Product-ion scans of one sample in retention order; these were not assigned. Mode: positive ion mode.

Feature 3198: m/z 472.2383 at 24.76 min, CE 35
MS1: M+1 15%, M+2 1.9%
{264.018, 34%} | {289.039, 31%} | {295.188, 100%} | {339.317, 68%} | {353.276, 31%} | {412.172, 37%} |
{431.385, 34%} | {454.217, 99%} | {455.692, 54%}

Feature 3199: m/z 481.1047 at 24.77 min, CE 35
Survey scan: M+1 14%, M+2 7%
{352.166, 44%} | {353.160, 91%} | {354.086, 100%} | {464.180, 9%} | {465.302, 8%}

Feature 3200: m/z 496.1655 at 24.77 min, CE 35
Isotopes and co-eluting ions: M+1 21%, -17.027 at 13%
{162.950, 19%} | {230.815, 6%} | {267.184, 66%} | {285.003, 7%} | {302.825, 31%} | {315.230, 6%} |
{320.966, 100%} | {331.163, 14%} | {338.868, 61%} | {356.138, 17%} | {363.129, 5%} | {364.276, 13%} |
{365.190, 12%} | {367.413, 7%} | {383.014, 7%} | {399.334, 5%} | {416.024, 8%} | {449.701, 10%} |
{460.654, 8%} | {476.240, 6%} | {478.283, 23%} | {481.883, 8%}

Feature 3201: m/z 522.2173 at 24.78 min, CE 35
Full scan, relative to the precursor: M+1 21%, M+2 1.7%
{165.104, 19%} | {182.064, 100%} | {285.139, 17%} | {286.279, 14%} | {314.202, 18%} | {333.190, 9%} |
{352.321, 25%} | {363.227, 26%} | {390.111, 9%} | {457.136, 31%} | {460.251, 10%} | {499.080, 13%} |
{504.119, 33%}

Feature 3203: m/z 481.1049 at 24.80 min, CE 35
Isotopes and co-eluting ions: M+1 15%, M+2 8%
{352.065, 100%} | {463.148, 7%}

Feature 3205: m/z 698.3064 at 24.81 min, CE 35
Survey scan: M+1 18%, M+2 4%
{434.774, 78%} | {496.434, 71%} | {506.135, 78%} | {529.467, 93%} | {566.358, 93%} | {607.628, 93%} |
{608.317, 100%} | {681.342, 93%}

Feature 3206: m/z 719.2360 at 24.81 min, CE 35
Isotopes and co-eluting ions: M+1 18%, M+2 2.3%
{365.202, 71%} | {395.070, 51%} | {527.300, 95%} | {540.837, 100%} | {548.698, 85%} | {587.169, 85%}

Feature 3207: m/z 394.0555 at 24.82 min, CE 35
{318.045, 4%} | {364.125, 100%}

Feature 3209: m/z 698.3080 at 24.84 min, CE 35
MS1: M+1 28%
{302.274, 33%} | {433.211, 45%} | {434.269, 95%} | {519.844, 24%} | {548.475, 31%} | {565.163, 29%} |
{566.168, 100%} | {573.282, 24%} | {607.971, 23%} | {677.970, 54%} | {680.072, 55%}

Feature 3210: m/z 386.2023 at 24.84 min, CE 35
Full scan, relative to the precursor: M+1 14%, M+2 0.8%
{133.059, 5%} | {208.892, 6%} | {253.110, 6%} | {258.800, 63%} | {294.955, 100%} | {339.223, 4%} |
{340.687, 15%} | {364.126, 29%} | {366.110, 7%} | {368.303, 19%}

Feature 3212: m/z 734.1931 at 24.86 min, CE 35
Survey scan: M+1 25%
{318.126, 5%} | {364.109, 56%} | {375.955, 3%} | {394.018, 100%} | {496.034, 7%} | {526.039, 66%} |
{601.892, 16%}

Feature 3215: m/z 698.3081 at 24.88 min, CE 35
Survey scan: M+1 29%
{433.249, 22%} | {434.450, 37%} | {475.810, 30%} | {476.734, 35%} | {503.014, 50%} | {506.209, 20%} |
{527.174, 79%} | {565.034, 37%} | {566.248, 100%} | {594.077, 45%} | {608.274, 77%}

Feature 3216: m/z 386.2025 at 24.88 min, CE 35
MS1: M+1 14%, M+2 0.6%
{115.058, 11%} | {138.932, 3%} | {155.000, 7%} | {208.903, 9%} | {216.885, 4%} | {241.278, 4%} |
{247.067, 26%} | {254.073, 21%} | {258.888, 82%} | {277.017, 12%} | {283.234, 5%} | {295.072, 100%} |
{340.733, 7%} | {365.048, 6%} | {366.213, 9%} | {376.848, 5%}

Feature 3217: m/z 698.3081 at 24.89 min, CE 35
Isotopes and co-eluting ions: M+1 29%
{378.961, 28%} | {435.204, 36%} | {476.416, 100%} | {548.251, 36%} | {566.576, 43%} | {681.556, 43%}

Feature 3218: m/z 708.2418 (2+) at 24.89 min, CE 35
{365.175, 3%} | {366.949, 3%} | {367.909, 5%} | {471.268, 6%} | {498.304, 4%} | {499.092, 5%} |
{537.352, 100%} | {538.138, 84%} | {734.975, 6%}

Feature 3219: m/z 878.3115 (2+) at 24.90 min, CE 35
{537.109, 100%} | {859.387, 94%}

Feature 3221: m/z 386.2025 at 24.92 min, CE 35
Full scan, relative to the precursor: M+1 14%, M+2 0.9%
{114.971, 8%} | {144.960, 3%} | {178.182, 6%} | {222.798, 3%} | {258.708, 46%} | {283.768, 8%} |
{293.834, 7%} | {295.024, 100%} | {296.274, 5%} | {314.186, 3%} | {367.175, 8%}

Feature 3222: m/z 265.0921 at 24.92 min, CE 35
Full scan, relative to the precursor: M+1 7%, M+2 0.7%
{132.948, 6%} | {149.008, 3%} | {211.069, 3%} | {229.022, 100%} | {247.001, 54%} | {248.996, 3%}

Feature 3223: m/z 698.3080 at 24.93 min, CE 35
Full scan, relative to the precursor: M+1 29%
{435.245, 55%} | {476.306, 35%} | {548.169, 44%} | {608.559, 59%} | {632.804, 100%}

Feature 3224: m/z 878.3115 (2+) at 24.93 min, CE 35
{349.034, 45%} | {746.214, 100%} | {788.173, 59%}

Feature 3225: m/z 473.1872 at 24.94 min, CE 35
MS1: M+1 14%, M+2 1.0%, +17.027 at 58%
{345.355, 66%} | {369.233, 100%} | {426.798, 50%}

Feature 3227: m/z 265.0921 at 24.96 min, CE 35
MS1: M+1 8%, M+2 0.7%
{144.983, 9%} | {149.003, 6%} | {211.014, 3%} | {228.970, 100%} | {246.912, 45%}

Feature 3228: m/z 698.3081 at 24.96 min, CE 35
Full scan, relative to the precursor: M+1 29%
{226.957, 77%} | {434.675, 100%} | {477.243, 92%} | {566.215, 84%}

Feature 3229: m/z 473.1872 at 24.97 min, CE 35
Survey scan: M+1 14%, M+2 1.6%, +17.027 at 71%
{264.338, 77%} | {327.459, 64%} | {342.579, 58%} | {406.779, 100%} | {427.467, 46%} | {455.762, 64%}

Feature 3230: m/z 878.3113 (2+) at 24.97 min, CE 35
{698.666, 100%}

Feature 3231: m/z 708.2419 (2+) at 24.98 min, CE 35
{434.210, 3%} | {471.720, 5%} | {537.508, 100%} | {538.215, 41%}

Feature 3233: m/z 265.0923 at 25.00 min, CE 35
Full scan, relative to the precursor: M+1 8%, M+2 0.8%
{132.895, 5%} | {139.030, 4%} | {145.001, 9%} | {149.027, 5%} | {175.072, 3%} | {210.971, 3%} |
{228.977, 100%} | {246.969, 56%}

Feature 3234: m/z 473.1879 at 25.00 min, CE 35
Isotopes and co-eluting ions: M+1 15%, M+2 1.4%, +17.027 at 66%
{244.227, 81%} | {244.895, 100%} | {282.127, 69%}

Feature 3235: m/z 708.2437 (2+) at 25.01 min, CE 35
{301.141, 3%} | {368.090, 5%} | {499.263, 3%} | {537.395, 100%} | {538.136, 69%}

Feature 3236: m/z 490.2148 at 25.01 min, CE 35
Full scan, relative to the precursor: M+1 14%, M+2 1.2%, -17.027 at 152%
{259.040, 9%} | {265.139, 100%} | {282.021, 6%} | {324.907, 8%} | {340.841, 18%} | {391.171, 18%} |
{426.810, 17%} | {453.858, 8%} | {472.330, 8%}

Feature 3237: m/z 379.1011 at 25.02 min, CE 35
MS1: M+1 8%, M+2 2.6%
{129.158, 11%} | {189.179, 3%} | {246.992, 77%} | {275.216, 4%} | {276.861, 5%} | {305.272, 100%} |
{319.139, 11%} | {333.216, 3%} | {361.302, 56%} | {362.271, 21%}

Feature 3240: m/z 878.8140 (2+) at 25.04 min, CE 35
{395.146, 100%} | {735.020, 80%}

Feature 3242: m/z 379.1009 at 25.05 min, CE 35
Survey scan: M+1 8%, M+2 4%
{112.002, 9%} | {129.058, 29%} | {155.165, 4%} | {233.087, 3%} | {234.253, 4%} | {247.110, 82%} |
{249.023, 4%} | {264.976, 18%} | {277.206, 3%} | {288.249, 4%} | {291.313, 7%} | {305.303, 100%} |
{308.367, 21%} | {313.391, 4%} | {320.785, 4%} | {322.217, 3%} | {330.813, 4%} | {332.669, 3%} |
{334.415, 5%} | {344.286, 5%} | {361.313, 95%} | {369.114, 5%}

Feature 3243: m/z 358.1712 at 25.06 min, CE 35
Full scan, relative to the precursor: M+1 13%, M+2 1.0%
{127.131, 8%} | {164.025, 9%} | {180.968, 8%} | {212.170, 8%} | {244.241, 7%} | {260.101, 11%} |
{286.305, 9%} | {293.933, 10%} | {296.058, 100%} | {322.932, 10%} | {327.019, 10%}

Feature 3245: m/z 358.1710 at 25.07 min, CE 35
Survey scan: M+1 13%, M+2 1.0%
{114.920, 4%} | {208.944, 12%} | {226.108, 3%} | {258.053, 8%} | {258.846, 27%} | {294.306, 16%} |
{294.930, 100%} | {339.955, 13%} | {340.822, 65%}

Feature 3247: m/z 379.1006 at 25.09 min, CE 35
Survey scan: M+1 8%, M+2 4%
{129.029, 9%} | {234.003, 6%} | {247.079, 29%} | {291.299, 6%} | {305.233, 39%} | {308.249, 39%} |
{317.151, 4%} | {361.305, 100%} | {362.374, 54%}

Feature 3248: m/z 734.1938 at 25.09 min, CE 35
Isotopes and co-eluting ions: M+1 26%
{317.995, 4%} | {364.075, 62%} | {393.952, 100%} | {436.128, 3%} | {489.932, 4%} | {496.043, 11%} |
{525.131, 9%} | {526.124, 73%} | {601.936, 9%} | {644.034, 4%}

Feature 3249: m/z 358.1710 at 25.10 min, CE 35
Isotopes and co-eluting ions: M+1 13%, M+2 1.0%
{115.034, 7%} | {161.906, 7%} | {188.133, 15%} | {229.920, 5%} | {259.727, 43%} | {269.335, 8%} |
{271.083, 19%} | {277.254, 7%} | {292.816, 11%} | {294.234, 14%} | {296.093, 100%} | {313.268, 26%} |
{323.251, 15%} | {341.309, 42%} | {341.920, 21%} | {347.375, 11%}

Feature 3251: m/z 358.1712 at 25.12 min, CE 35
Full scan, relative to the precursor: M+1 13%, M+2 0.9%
{114.956, 4%} | {208.831, 7%} | {226.091, 4%} | {258.757, 31%} | {294.226, 15%} | {295.025, 100%} |
{339.750, 7%} | {340.749, 73%}

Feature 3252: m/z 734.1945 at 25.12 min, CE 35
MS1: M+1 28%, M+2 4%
{318.103, 6%} | {364.058, 52%} | {394.066, 100%} | {525.391, 9%} | {526.127, 64%} | {601.866, 16%}

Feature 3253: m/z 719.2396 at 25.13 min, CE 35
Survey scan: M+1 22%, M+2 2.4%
{359.410, 23%} | {394.915, 59%} | {506.239, 45%} | {548.568, 100%} | {556.988, 45%} | {571.221, 31%} |
{584.064, 40%} | {587.292, 65%} | {615.140, 54%} | {676.670, 48%}

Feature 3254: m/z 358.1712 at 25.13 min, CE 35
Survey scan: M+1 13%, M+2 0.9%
{114.911, 12%} | {133.988, 23%} | {259.730, 45%} | {283.043, 10%} | {284.341, 11%} | {287.063, 15%} |
{292.808, 65%} | {295.337, 83%} | {296.016, 100%} | {296.846, 11%} | {313.181, 18%} | {314.321, 7%}

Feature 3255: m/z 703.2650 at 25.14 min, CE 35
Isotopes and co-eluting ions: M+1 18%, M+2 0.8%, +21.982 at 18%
{259.077, 15%} | {363.202, 100%} | {365.303, 16%} | {530.843, 27%} | {532.219, 44%} | {533.262, 43%} |
{537.342, 13%} | {611.075, 13%} | {647.900, 8%} | {685.655, 13%} | {686.722, 13%}

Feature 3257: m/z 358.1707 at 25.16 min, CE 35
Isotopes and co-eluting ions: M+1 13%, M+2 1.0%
{114.956, 4%} | {178.944, 4%} | {208.947, 8%} | {258.864, 25%} | {294.891, 100%} | {339.852, 9%} |
{340.781, 58%}

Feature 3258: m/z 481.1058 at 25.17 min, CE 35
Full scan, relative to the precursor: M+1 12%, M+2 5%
{352.077, 100%} | {463.220, 7%}

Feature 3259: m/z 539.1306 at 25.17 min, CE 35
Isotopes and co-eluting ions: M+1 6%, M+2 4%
{231.035, 4%} | {306.149, 7%} | {317.107, 4%} | {334.075, 100%} | {335.038, 22%} | {368.216, 3%} |
{409.048, 87%} | {410.082, 23%} | {520.220, 11%} | {521.225, 5%}

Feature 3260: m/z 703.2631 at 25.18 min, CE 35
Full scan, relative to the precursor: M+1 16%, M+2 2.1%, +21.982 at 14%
{283.150, 19%} | {362.281, 40%} | {363.255, 79%} | {533.215, 100%} | {682.805, 13%}

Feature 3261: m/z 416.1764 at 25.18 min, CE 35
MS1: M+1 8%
{152.036, 18%} | {302.921, 3%} | {320.272, 9%} | {320.897, 34%} | {338.859, 100%} | {352.964, 5%} |
{398.304, 6%} | {398.938, 9%}

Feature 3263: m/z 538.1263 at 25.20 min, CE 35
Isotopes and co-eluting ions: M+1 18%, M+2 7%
{231.068, 7%} | {306.063, 11%} | {307.088, 6%} | {317.132, 5%} | {318.184, 3%} | {334.078, 100%} |
{335.071, 69%} | {368.375, 3%} | {409.123, 84%} | {410.141, 65%} | {520.443, 8%} | {521.318, 12%}

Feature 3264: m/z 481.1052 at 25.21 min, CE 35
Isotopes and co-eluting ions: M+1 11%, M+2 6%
{352.110, 100%} | {463.164, 8%}

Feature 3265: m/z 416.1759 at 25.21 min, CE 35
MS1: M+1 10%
{152.007, 18%} | {163.055, 3%} | {320.848, 64%} | {338.410, 19%} | {339.039, 100%} | {352.702, 6%} |
{398.728, 19%}

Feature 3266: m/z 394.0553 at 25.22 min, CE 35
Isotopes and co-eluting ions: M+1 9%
{347.946, 4%} | {364.084, 100%}

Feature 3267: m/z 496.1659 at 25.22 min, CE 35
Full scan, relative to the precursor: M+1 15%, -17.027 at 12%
{162.880, 20%} | {207.062, 7%} | {231.121, 4%} | {267.038, 41%} | {285.087, 4%} | {302.899, 36%} |
{320.762, 100%} | {338.689, 18%} | {339.295, 16%} | {356.208, 37%} | {383.220, 5%} | {420.736, 4%} |
{425.338, 5%} | {443.171, 6%} | {479.262, 9%}

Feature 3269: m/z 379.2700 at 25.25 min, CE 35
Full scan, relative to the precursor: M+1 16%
{112.079, 6%} | {129.081, 21%} | {234.216, 6%} | {305.225, 100%} | {308.351, 10%} | {344.308, 6%} |
{361.327, 37%} | {362.305, 12%}

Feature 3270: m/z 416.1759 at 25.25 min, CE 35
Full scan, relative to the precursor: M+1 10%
{152.045, 10%} | {302.848, 3%} | {320.242, 8%} | {320.886, 42%} | {338.835, 100%} | {398.769, 14%}

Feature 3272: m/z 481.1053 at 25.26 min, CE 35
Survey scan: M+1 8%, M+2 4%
{352.106, 100%} | {463.281, 6%}

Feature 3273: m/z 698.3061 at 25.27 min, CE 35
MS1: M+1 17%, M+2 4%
{356.327, 26%} | {367.052, 21%} | {475.542, 37%} | {544.964, 41%} | {553.327, 78%} | {564.335, 100%} |
{565.141, 34%} | {566.438, 92%} | {582.186, 26%} | {653.517, 71%} | {680.268, 59%}

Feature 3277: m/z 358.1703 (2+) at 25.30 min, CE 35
{114.846, 4%} | {177.043, 25%} | {190.040, 28%} | {203.194, 20%} | {258.920, 8%} | {294.217, 8%} |
{295.063, 16%} | {379.319, 100%}

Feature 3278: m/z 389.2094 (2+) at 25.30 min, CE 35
{162.866, 7%} | {177.016, 6%} | {190.031, 5%} | {203.218, 5%} | {320.777, 26%} | {338.872, 17%} |
{379.289, 100%}

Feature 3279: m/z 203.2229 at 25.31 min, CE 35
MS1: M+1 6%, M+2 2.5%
{112.057, 10%} | {129.011, 100%}

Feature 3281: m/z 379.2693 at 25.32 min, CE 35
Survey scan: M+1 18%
{111.991, 5%} | {129.125, 23%} | {234.181, 4%} | {305.191, 100%} | {361.326, 20%}

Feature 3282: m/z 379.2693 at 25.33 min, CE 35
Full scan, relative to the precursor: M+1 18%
{112.084, 5%} | {129.087, 23%} | {234.225, 4%} | {305.228, 100%} | {306.212, 9%} | {361.361, 19%} |
{362.353, 4%}

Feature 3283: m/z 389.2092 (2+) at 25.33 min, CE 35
{144.867, 3%} | {162.855, 6%} | {177.015, 7%} | {190.020, 8%} | {203.165, 6%} | {320.779, 26%} |
{338.477, 3%} | {339.084, 15%} | {379.287, 100%}

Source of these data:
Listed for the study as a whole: Petroselinum crispum, blank sample
Mass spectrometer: LTQ-FT (Thermo Fisher Scientific)
Sample: tissue: root; cultivar: Paramount; treatment: cultivation shelf grown
Study: LC-MS analysis of parsley
Repository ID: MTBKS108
